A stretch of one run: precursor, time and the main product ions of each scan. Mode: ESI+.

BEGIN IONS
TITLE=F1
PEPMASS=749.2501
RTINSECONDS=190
120.0789 99
180.1007 442
181.1037 56
200.0746 32
235.1054 413
236.1069 55
245.0924 22
249.1240 148
250.1251 27
258.1110 20
260.0908 73
263.0984 40
277.1157 47
290.0477 40
295.1270 999
296.1301 159
297.1345 32
321.1461 28
355.1292 20
361.1379 20
373.1375 334
374.1392 54
403.1422 52
421.1581 250
422.1666 76
439.1674 165
440.1686 19
457.1765 112
END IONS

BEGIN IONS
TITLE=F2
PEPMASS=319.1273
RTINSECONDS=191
97.0371 52
102.0913 49
103.0551 102
105.0709 52
120.0800 86
121.0644 349
130.0635 198
131.0473 57
131.0656 46
135.0812 131
144.0790 165
145.0505 63
171.0925 140
185.1089 61
187.1227 229
190.0846 304
191.0860 48
199.0881 202
202.1073 97
203.0534 69
213.1028 136
227.0794 67
231.1116 451
232.1196 48
241.0960 146
259.1063 999
260.1100 186
317.1101 57
END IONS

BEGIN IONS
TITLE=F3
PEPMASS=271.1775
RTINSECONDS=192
81.0705 126
84.0803 92
101.0240 66
102.0929 66
123.1159 366
128.1071 38
140.1419 154
145.0480 716
146.0566 87
171.1231 156
202.1059 999
203.1150 61
228.1224 55
258.1689 206
END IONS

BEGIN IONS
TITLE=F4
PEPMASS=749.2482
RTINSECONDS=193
120.0806 117
121.0857 12
163.0749 16
166.0859 60
180.1010 464
181.1050 47
200.0703 16
217.0953 19
235.1067 358
236.1098 57
244.0445 17
245.0914 13
249.1221 143
250.1248 17
260.0914 47
262.0546 35
263.1019 80
264.1041 13
277.1184 34
290.0491 17
295.1275 999
296.1299 151
297.1333 22
337.0822 14
373.1382 47
421.1595 33
439.1714 13
457.1830 22
END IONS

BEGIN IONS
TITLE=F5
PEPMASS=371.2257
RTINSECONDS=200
87.0438 86
89.0601 735
90.0623 75
109.1014 570
110.1031 72
119.0486 54
133.0856 645
134.0895 54
137.0970 91
155.1064 169
173.1181 334
174.1175 61
177.1129 184
229.1423 999
230.1472 180
END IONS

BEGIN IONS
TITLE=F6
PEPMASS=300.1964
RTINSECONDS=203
81.0710 162
84.0817 184
85.0647 60
99.0441 250
102.0919 227
115.0385 255
123.1164 420
126.0541 159
128.1066 58
140.1424 49
143.0935 806
144.0647 57
145.0486 725
156.0999 113
159.0647 599
162.0761 60
169.0967 88
193.1370 53
202.1061 999
203.1087 117
216.1215 877
217.1250 101
227.1377 186
228.1267 60
242.1357 47
245.1481 478
246.1499 48
250.1528 78
END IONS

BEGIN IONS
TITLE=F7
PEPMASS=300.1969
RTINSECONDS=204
81.0717 155
84.0814 158
85.0648 161
95.0860 120
99.0437 224
102.0909 155
115.0374 165
116.1081 66
123.1162 417
126.0550 81
140.1410 65
143.0934 459
145.0490 710
146.0543 72
159.0644 433
162.0709 81
168.1348 60
169.0977 72
193.1384 54
202.1070 999
203.1074 102
216.1219 555
217.1263 84
227.1388 136
228.1187 70
245.1475 322
246.1515 81
250.1550 61
END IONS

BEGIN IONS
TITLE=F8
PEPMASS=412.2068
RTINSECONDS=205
86.0977 33
99.0414 12
109.1021 17
115.0388 24
120.0810 95
123.1179 64
124.9989 102
146.0830 20
158.0432 36
159.0638 81
163.0356 22
164.0416 11
166.0862 31
172.0584 15
174.0745 43
175.0861 17
180.1032 13
184.0723 999
185.0757 80
200.0551 81
202.1022 13
216.1214 405
218.0635 60
229.1387 31
235.1066 12
242.1368 26
305.1168 17
412.2091 12
END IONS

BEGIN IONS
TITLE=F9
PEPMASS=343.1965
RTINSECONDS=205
81.0709 21
84.0811 37
95.0853 19
99.0428 32
101.0226 32
102.0914 70
123.1171 186
124.1186 18
126.0555 13
140.1432 23
143.0934 81
145.0492 416
146.0529 43
156.0996 14
162.0738 22
184.1311 16
202.1063 999
203.0661 14
203.1091 78
204.1142 19
228.1218 43
243.1443 102
284.1865 17
324.2161 44
341.2426 14
END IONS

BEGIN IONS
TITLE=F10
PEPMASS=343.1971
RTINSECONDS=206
81.0711 29
84.0809 26
99.0447 27
101.0234 37
102.0923 81
105.0333 19
107.0855 18
123.1163 196
124.1208 24
128.1081 13
135.1166 26
143.0935 41
144.0665 15
145.0486 515
146.0512 30
153.1256 15
162.0756 44
202.1061 999
203.0645 17
203.1084 102
228.1207 57
243.1454 49
284.1817 22
324.2193 46
325.2187 13
END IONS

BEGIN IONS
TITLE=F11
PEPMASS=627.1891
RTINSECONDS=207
325.0677 255
337.0688 245
355.0786 846
356.0830 191
367.0798 576
379.0776 235
385.0909 660
409.0903 862
410.0945 208
421.0912 311
433.0909 271
439.0993 556
440.1028 137
451.1007 505
452.1047 142
457.1116 371
469.1109 663
470.1131 159
487.1220 999
488.1220 229
505.1288 262
511.1208 269
529.1297 274
553.1302 237
571.1433 267
589.1523 304
607.1647 203
624.0303 212
END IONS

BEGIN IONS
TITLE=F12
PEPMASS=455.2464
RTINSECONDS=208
89.0595 82
99.0451 41
111.0407 55
120.0794 111
121.0835 48
133.0858 60
139.0426 35
151.0349 58
155.0747 48
180.1022 41
209.1118 32
239.0864 999
240.0895 116
271.0747 37
337.0783 40
452.2124 84
453.2050 360
END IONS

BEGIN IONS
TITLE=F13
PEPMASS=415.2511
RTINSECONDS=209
86.0955 91
89.0597 893
90.0642 63
104.1069 197
107.0685 46
109.1035 41
123.1159 49
124.9988 157
133.0852 759
145.0492 40
159.0624 42
177.1117 135
184.0723 999
185.0740 151
186.0728 30
202.1055 383
203.1127 34
216.1207 136
229.1406 55
239.0878 82
255.0621 453
256.0661 76
271.0760 137
272.0459 40
281.0437 33
395.1979 30
412.2003 56
413.2135 76
END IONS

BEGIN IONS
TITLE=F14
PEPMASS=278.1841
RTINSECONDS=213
91.0545 681
115.0390 98
120.0792 418
123.1157 266
130.0643 559
144.0795 70
145.0493 337
146.0581 290
146.0965 175
147.0907 360
157.0746 181
158.0574 129
159.0630 98
171.1245 176
172.0731 282
173.0791 72
175.0854 999
176.0879 190
182.0583 78
189.1006 488
200.0679 101
202.1068 529
203.0809 337
204.0864 95
216.1217 195
217.0955 76
245.0906 202
258.1666 144
END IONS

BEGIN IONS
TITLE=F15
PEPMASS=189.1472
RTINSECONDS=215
77.0380 54
79.0542 108
81.0705 127
91.0548 402
93.0699 616
94.0739 59
95.0495 108
95.0848 143
97.0647 125
103.0545 359
105.0445 222
105.0695 135
107.0852 999
108.0890 67
109.0644 61
109.1009 320
118.0658 134
119.0602 95
120.0801 436
128.0492 568
129.0475 91
129.0674 71
130.0640 54
135.1161 396
144.0792 51
146.0586 335
153.1258 74
155.0587 46
END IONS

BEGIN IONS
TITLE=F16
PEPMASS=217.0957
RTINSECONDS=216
91.0543 185
103.0544 539
104.0560 73
105.0446 54
117.0704 36
118.0644 283
119.0486 47
119.0704 55
120.0803 999
121.0849 47
127.0562 20
128.0499 421
129.0470 43
129.0693 152
130.0639 112
144.0798 135
145.0642 40
146.0590 557
146.0962 79
147.0665 53
147.0908 214
154.0636 82
155.0606 92
157.0628 29
171.0907 26
172.0741 154
173.0764 30
189.1011 67
END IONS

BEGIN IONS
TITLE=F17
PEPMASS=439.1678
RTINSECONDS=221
97.0288 30
120.0798 52
122.0595 31
127.0373 44
143.0575 45
146.0590 43
152.0704 89
172.0743 124
189.1008 206
190.1046 29
200.0697 100
201.0764 48
217.0959 227
229.0966 58
245.0898 147
246.0920 41
277.1161 62
295.1056 999
296.1089 224
297.1145 30
323.1011 42
325.1155 185
343.1255 41
355.1266 694
356.1296 150
385.1366 118
403.1467 145
404.1494 31
END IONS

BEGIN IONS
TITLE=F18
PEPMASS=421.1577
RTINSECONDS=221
97.0275 38
112.0394 41
120.0788 57
121.0652 74
122.0594 80
127.0385 51
143.0597 81
146.0589 61
149.0230 195
172.0737 66
189.1018 138
200.0681 83
201.0760 38
205.0375 62
217.0951 131
229.0954 69
243.1113 39
245.0863 40
277.1186 52
295.1066 999
296.1063 133
325.1183 62
355.1242 379
356.1306 84
357.1424 41
403.1476 48
419.1418 58
419.2275 53
END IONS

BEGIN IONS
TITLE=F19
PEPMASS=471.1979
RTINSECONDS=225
88.0394 138
95.0128 62
105.0687 50
120.0800 999
121.0647 74
121.0823 94
129.0175 72
133.0633 66
161.0584 600
162.0617 74
163.0736 80
175.0759 57
180.1000 610
181.1031 72
187.0733 62
200.0705 47
205.0489 82
213.0886 83
235.1066 76
262.0535 79
337.0791 52
339.1934 58
367.1884 65
407.1827 68
425.1926 494
426.1952 154
427.2041 53
471.1986 111
END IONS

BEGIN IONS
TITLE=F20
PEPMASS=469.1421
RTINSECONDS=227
88.0396 149
103.0541 28
120.0802 999
121.0647 44
121.0827 79
129.0183 68
131.0480 18
139.0010 56
147.0277 25
157.0123 39
161.0596 33
163.0748 59
172.0745 28
175.0217 19
175.0850 20
180.1006 619
181.1031 77
189.1006 31
200.0686 48
217.0950 43
226.0323 17
235.1057 45
262.0544 55
290.0490 27
313.1375 24
327.0960 20
337.0788 56
425.1905 33
END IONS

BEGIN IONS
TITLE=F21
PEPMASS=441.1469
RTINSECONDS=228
114.0545 151
120.0801 999
121.0654 41
121.0831 108
128.0336 107
142.0490 60
160.0594 295
170.0439 96
172.0744 71
180.0278 166
180.1003 179
182.0588 63
188.0537 865
189.0571 66
198.0379 104
200.0691 605
201.0717 83
206.0643 198
216.0485 289
228.0627 40
234.0588 377
243.1112 94
244.0440 104
262.0522 65
327.0951 437
328.0969 69
345.1046 130
355.0903 46
END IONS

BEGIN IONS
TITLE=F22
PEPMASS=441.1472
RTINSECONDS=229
114.0545 168
120.0798 999
121.0646 69
121.0828 108
128.0326 118
142.0479 52
160.0595 357
170.0428 106
172.0734 92
180.0274 177
180.1001 173
188.0536 952
189.0564 84
198.0368 132
200.0686 691
201.0720 95
206.0634 220
216.0484 284
228.0637 51
234.0586 368
243.1102 111
244.0427 82
327.0943 430
328.0978 81
345.1044 130
355.0912 56
355.1265 57
405.1264 54
END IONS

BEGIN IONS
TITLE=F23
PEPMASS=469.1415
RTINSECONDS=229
88.0394 67
120.0800 999
121.0654 43
121.0833 90
129.0176 33
138.0174 70
146.0587 32
156.0281 320
163.0742 44
164.0330 52
172.0742 55
180.1003 459
181.1035 63
182.0442 29
190.0112 32
200.0673 84
202.0324 52
208.0222 34
216.0482 56
226.0320 66
227.0787 33
244.0431 226
245.0460 29
262.0529 119
337.0792 402
338.0814 91
355.0892 44
373.0997 63
END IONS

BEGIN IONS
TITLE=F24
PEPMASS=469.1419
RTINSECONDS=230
88.0397 73
103.0540 27
120.0800 999
121.0658 42
121.0830 94
129.0176 36
138.0175 71
146.0591 42
156.0279 301
163.0746 43
164.0329 56
172.0746 53
180.1005 388
181.1040 46
182.0446 31
190.0111 39
200.0681 83
202.0332 44
208.0216 35
216.0484 41
226.0325 62
227.0795 29
244.0427 181
262.0533 88
337.0789 330
338.0820 76
355.0896 31
373.1004 44
END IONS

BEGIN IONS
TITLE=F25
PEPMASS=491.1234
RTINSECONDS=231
120.0788 40
180.1016 30
196.9981 16
202.0815 213
203.0864 23
207.0646 16
215.0152 17
240.0446 74
241.0506 14
256.0899 14
290.0650 16
300.0774 23
312.0310 129
316.0486 18
317.1073 999
318.1090 188
319.1120 22
333.0544 15
345.1047 30
351.0853 17
387.1122 125
388.1126 18
413.0946 16
429.1230 14
431.1006 31
432.1051 14
473.1153 34
491.1222 823
END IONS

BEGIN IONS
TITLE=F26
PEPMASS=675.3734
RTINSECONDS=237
87.0446 176
89.0598 417
99.0434 144
111.0433 209
125.0586 93
129.0532 69
131.0691 89
133.0843 999
134.0879 83
137.0582 64
155.0684 338
173.0789 114
175.0941 88
177.1094 356
180.1010 155
195.1205 73
199.0952 115
217.1023 54
243.1214 76
260.0899 53
261.1318 56
263.1364 55
287.1454 72
305.1565 63
323.1580 194
331.1718 55
673.3354 549
675.3661 130
END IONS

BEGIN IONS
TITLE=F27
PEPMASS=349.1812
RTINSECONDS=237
69.0354 342
87.0444 760
89.0606 999
99.0445 686
111.0453 281
120.0792 755
123.1151 584
133.0823 328
142.0467 233
143.0916 263
144.0782 320
145.0480 509
155.0681 272
159.0661 328
177.1109 274
200.0678 412
202.1053 788
203.0513 204
205.0332 222
216.1228 189
261.1277 290
287.1420 279
303.1392 753
304.1464 180
305.1550 514
331.1697 553
347.1624 847
349.1842 772
END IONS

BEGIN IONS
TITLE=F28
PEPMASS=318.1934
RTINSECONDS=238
58.0445 262
73.0293 425
80.0549 292
87.0446 185
89.0597 999
90.0595 46
102.0681 309
115.0747 56
116.0679 71
120.0803 448
124.0809 182
133.0846 679
145.0508 46
146.0921 89
177.1117 228
180.1016 99
200.0703 69
302.0405 49
END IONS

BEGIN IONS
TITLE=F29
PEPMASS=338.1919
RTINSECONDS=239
84.0448 262
89.0598 758
99.0434 173
130.0833 495
133.0850 725
139.0503 211
144.0718 218
145.0142 211
145.0489 237
161.0636 407
163.0289 279
177.1113 267
181.0377 304
196.0834 529
202.1053 265
207.0505 793
218.0942 656
221.1374 244
225.0608 261
233.0674 661
251.0779 999
262.1209 211
277.0927 650
293.1409 169
305.0700 216
315.1509 497
315.6578 279
321.1221 417
END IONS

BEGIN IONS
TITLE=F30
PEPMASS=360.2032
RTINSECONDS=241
69.0341 132
73.0294 136
83.0488 221
87.0440 589
89.0598 999
90.0632 81
95.0478 84
99.0436 607
100.0513 104
109.0657 79
111.0431 539
113.0573 72
122.0631 241
123.1160 106
125.0623 109
129.0541 213
131.0681 101
133.0855 457
143.0905 102
144.0788 174
145.0467 108
155.0687 401
166.0886 85
173.0777 76
177.1103 143
202.1047 108
216.1218 83
251.0778 69
END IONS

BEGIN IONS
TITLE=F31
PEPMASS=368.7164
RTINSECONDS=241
69.0337 83
83.0497 84
87.0440 426
89.0601 999
99.0441 536
100.0501 207
111.0428 637
113.0586 125
122.0665 234
125.0597 150
129.0522 190
131.0670 109
133.0843 728
137.0563 137
144.0754 142
147.0395 161
155.0690 333
166.0920 87
173.0787 108
175.0851 115
177.1119 230
202.1039 118
261.1273 145
303.1382 208
305.1526 230
331.1682 211
347.1634 333
349.1777 442
END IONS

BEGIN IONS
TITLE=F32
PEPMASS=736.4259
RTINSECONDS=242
87.0440 110
89.0598 393
99.0426 117
111.0438 145
125.0578 67
129.0523 55
131.0688 101
133.0847 999
134.0875 64
155.0690 316
173.0787 116
175.0947 69
177.1100 391
199.0939 85
221.1353 89
239.1463 62
243.1205 76
261.1295 77
287.1468 95
305.1551 86
331.1717 69
349.1798 63
393.2079 73
447.1345 52
719.3987 563
720.4028 220
721.4059 67
736.4246 320
END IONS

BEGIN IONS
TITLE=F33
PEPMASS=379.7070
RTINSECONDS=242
83.0493 377
87.0433 452
89.0594 897
99.0432 518
100.0489 197
111.0439 321
133.0842 921
145.0492 244
155.0690 430
202.1091 199
205.0881 203
207.0536 401
217.1042 225
251.0802 512
259.1121 254
261.1325 325
277.0931 538
287.1413 280
303.1391 675
304.1380 203
305.1546 534
331.1721 297
347.1635 884
349.1822 999
350.1864 194
357.1548 327
357.6629 217
375.1969 366
END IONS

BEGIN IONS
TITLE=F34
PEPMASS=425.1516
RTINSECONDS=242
111.0063 123
120.0803 999
121.0835 99
123.1163 101
129.0173 511
139.0373 237
146.0808 101
149.0938 282
158.0436 342
167.1051 111
174.0741 403
177.0876 211
180.1006 444
195.1010 132
200.0550 505
202.1038 184
218.0630 585
253.1023 311
261.1456 430
287.0981 149
305.1093 262
319.1129 103
323.1089 467
324.1141 98
337.1215 154
365.1281 142
381.1162 101
409.1079 314
END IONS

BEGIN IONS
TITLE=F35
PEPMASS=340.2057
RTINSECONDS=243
58.0443 193
71.0503 39
73.0293 341
80.0553 127
87.0437 140
89.0598 999
90.0639 57
99.0425 37
102.0679 170
107.0707 52
111.0733 63
123.1172 38
124.0792 131
129.0174 39
133.0845 533
145.0464 38
146.0923 42
149.0983 36
153.1265 61
161.0208 86
173.0229 42
177.1092 135
189.0184 117
202.1054 63
217.0104 347
218.0155 43
219.0277 229
220.0300 34
END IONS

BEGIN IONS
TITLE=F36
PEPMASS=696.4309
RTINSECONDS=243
87.0441 41
89.0597 404
90.0627 18
107.0693 17
117.0903 23
131.0691 56
133.0844 999
134.0882 73
175.0952 49
177.1104 437
178.1139 39
219.1210 25
221.1353 83
222.1402 11
265.1608 44
283.1716 14
309.1859 31
353.2137 18
397.2371 24
441.2646 14
459.2744 11
485.2912 11
591.3528 15
635.3741 12
679.4026 252
680.4044 88
681.4142 26
696.4291 194
END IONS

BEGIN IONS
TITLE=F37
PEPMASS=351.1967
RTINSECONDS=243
58.0454 112
73.0283 204
87.0442 82
89.0594 999
102.0687 163
124.0802 117
133.0839 678
134.0885 106
143.0905 91
144.0737 82
145.0470 75
177.1099 287
202.1043 85
215.0871 67
245.0811 66
347.1696 74
END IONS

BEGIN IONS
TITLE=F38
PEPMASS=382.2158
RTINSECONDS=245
72.0814 68
73.0293 15
78.0391 19
83.0491 34
87.0447 83
89.0594 153
99.0435 113
100.0505 24
111.0433 76
113.0588 15
122.0643 52
125.0582 20
129.0538 45
131.0687 15
133.0848 95
137.0574 18
144.0762 29
155.0693 60
156.1368 531
157.1400 49
177.1095 24
183.1472 999
184.1504 114
199.0953 15
200.2359 85
205.1293 37
230.1032 15
367.2211 16
END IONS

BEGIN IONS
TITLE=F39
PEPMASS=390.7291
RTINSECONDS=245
69.0347 30
83.0490 34
87.0445 93
89.0596 164
99.0437 130
100.0481 42
111.0435 73
122.0627 76
129.0525 40
131.0686 30
133.0847 130
155.0693 56
177.1103 38
178.1179 177
179.1222 145
196.1291 28
197.1311 26
202.1042 34
205.1289 999
206.1320 996
207.1340 56
223.1397 27
303.1349 29
305.1556 35
347.1639 68
349.1789 62
375.1918 55
383.1924 50
END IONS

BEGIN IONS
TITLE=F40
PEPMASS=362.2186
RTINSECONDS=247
58.0443 22
72.0815 204
73.0294 58
80.0541 39
85.0649 16
87.0442 24
89.0595 184
100.0757 22
102.0659 52
111.0725 20
120.0793 145
124.0811 39
133.0847 182
146.0934 10
156.1366 869
157.1417 36
163.0723 11
177.1103 36
180.0993 107
181.1039 12
183.1473 999
184.1487 47
END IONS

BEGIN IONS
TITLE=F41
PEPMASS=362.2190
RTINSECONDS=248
58.0430 91
72.0817 361
73.0294 118
80.0558 154
87.0441 74
89.0401 69
89.0589 330
100.0726 63
102.0703 91
120.0799 859
121.0830 95
124.0789 141
131.0471 56
133.0842 169
156.1362 671
163.0705 58
172.0769 57
177.1092 74
180.1009 492
183.1472 999
184.1505 104
200.0697 57
202.1092 98
215.0860 52
247.1087 94
END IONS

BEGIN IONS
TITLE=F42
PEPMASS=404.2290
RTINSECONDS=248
69.0351 98
73.0284 70
83.0491 151
85.0268 67
87.0441 489
89.0597 999
95.0486 76
99.0436 528
100.0504 169
109.0645 56
111.0432 360
113.0592 83
122.0637 368
124.0787 55
125.0600 155
129.0523 165
131.0688 107
133.0845 791
134.0879 70
137.0586 96
144.0760 195
155.0686 290
156.0699 83
166.0903 73
173.0786 73
177.1104 238
182.0431 73
199.0927 78
END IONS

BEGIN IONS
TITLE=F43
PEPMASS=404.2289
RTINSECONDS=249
69.0340 147
73.0296 67
83.0494 175
87.0439 407
89.0597 999
90.0636 123
99.0441 475
100.0518 94
102.0672 82
111.0426 303
120.0798 83
122.0639 355
125.0601 88
129.0541 203
131.0702 94
133.0844 845
144.0759 233
155.0693 209
156.0650 86
166.0876 72
173.0782 102
175.0943 87
177.1098 279
182.0438 120
207.0502 68
221.1358 68
305.1519 71
349.1803 69
END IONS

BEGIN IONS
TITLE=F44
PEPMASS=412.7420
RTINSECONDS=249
69.0341 126
83.0472 103
87.0445 597
89.0601 999
99.0429 469
100.0471 128
111.0427 556
113.0587 137
122.0642 223
125.0603 143
129.0534 310
133.0842 959
134.0883 108
144.0795 161
147.0369 175
155.0701 456
177.1103 257
182.0558 102
199.0923 196
261.1265 124
303.1343 111
305.1512 216
331.1707 203
347.1626 210
349.1807 201
375.1936 151
391.1882 242
393.2089 275
END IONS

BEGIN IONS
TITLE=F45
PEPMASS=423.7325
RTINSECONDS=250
69.0358 178
83.0497 314
87.0435 541
89.0602 866
99.0440 598
100.0507 215
111.0438 358
113.0612 178
122.0651 226
129.0533 259
133.0859 999
144.0774 168
155.0687 267
177.1120 302
202.1038 411
243.1141 292
251.0768 252
261.1288 224
303.1389 272
305.1532 434
331.1714 258
347.1637 484
349.1772 619
375.2016 264
391.1869 476
393.2051 484
401.1893 295
419.2211 287
END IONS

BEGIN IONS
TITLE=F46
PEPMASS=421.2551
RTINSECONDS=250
89.0601 516
99.0432 141
111.0415 272
120.0793 171
133.0853 527
144.0767 156
146.0582 430
149.0190 174
152.0332 161
155.0656 132
164.0329 280
168.0638 490
172.0738 298
176.0319 233
190.0108 347
194.0432 632
200.0670 378
212.0558 390
243.1138 214
261.1253 176
305.1524 170
331.1711 136
337.0811 999
338.0815 313
349.1826 228
365.0752 136
391.1916 264
393.2043 318
END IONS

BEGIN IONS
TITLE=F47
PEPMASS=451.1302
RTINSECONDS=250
88.0388 36
120.0796 824
121.0651 51
121.0832 97
138.0165 66
146.0586 156
156.0272 46
164.0321 137
172.0744 125
174.0375 84
180.0270 46
182.0429 107
190.0106 127
198.0374 46
200.0664 177
202.0320 105
208.0230 73
226.0329 119
236.0156 58
244.0417 132
272.0370 53
319.0655 41
337.0786 999
338.0811 228
355.0875 61
373.0993 103
391.1088 39
448.2267 40
END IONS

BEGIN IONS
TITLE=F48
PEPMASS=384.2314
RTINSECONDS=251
58.0447 180
73.0295 433
80.0547 210
87.0435 119
89.0586 999
102.0679 253
107.0687 42
111.0436 40
113.0587 36
124.0806 187
131.0699 35
133.0846 774
134.0857 44
142.9979 34
146.0903 58
156.1364 301
177.1109 191
178.1131 46
183.1473 301
184.1498 71
200.2336 144
201.2391 58
202.1025 34
205.1293 204
319.0407 39
347.0340 99
377.0820 80
378.0832 40
END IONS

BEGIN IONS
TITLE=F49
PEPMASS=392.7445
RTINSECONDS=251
58.0448 63
73.0288 70
80.0544 108
87.0449 80
89.0592 999
102.0678 147
111.0719 45
115.0742 46
120.0817 63
123.1184 52
124.0817 197
131.0628 81
133.0842 982
134.0876 73
155.0688 56
155.0988 94
177.1096 478
202.1045 54
221.1376 45
391.1874 46
END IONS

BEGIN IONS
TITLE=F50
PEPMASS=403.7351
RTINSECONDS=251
80.0544 95
87.0429 95
89.0589 578
90.0615 97
102.0681 160
120.0793 631
124.0781 200
133.0847 999
134.0886 120
144.0741 188
146.0604 95
156.0634 315
163.0756 99
166.0922 105
172.0742 141
177.1110 507
180.0962 164
182.0424 617
196.0813 110
200.0584 360
218.0940 103
233.0700 135
251.0821 136
277.0958 104
329.1097 190
347.0696 97
365.1425 99
381.1894 202
END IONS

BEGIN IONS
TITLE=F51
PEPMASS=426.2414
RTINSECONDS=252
69.0351 158
83.0491 148
87.0437 485
89.0595 999
90.0625 88
99.0434 443
100.0508 90
109.0659 78
111.0440 331
122.0641 286
125.0580 114
129.0530 162
133.0842 791
137.0588 86
144.0775 243
155.0682 330
166.0885 105
172.0735 184
173.0772 130
175.0928 75
177.1104 221
200.0686 920
201.0716 245
202.1063 108
228.0633 72
243.1113 151
327.0925 207
328.0935 184
END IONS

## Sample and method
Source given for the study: food metagenome
Mass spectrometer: maXis
Run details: method: C18 reverse phase UHPLC, ESI positive, Bruker maXis impact HD; setting: liquid; food category: beverage_nonalcoholic; material: beverage; extract: ethanol-water (9:1)
Dataset: GFOP - Food - Beverage - Data set 1
Tags: GFOP, Food, Beverage, FoodOmics, untargeted metabolomics
Repository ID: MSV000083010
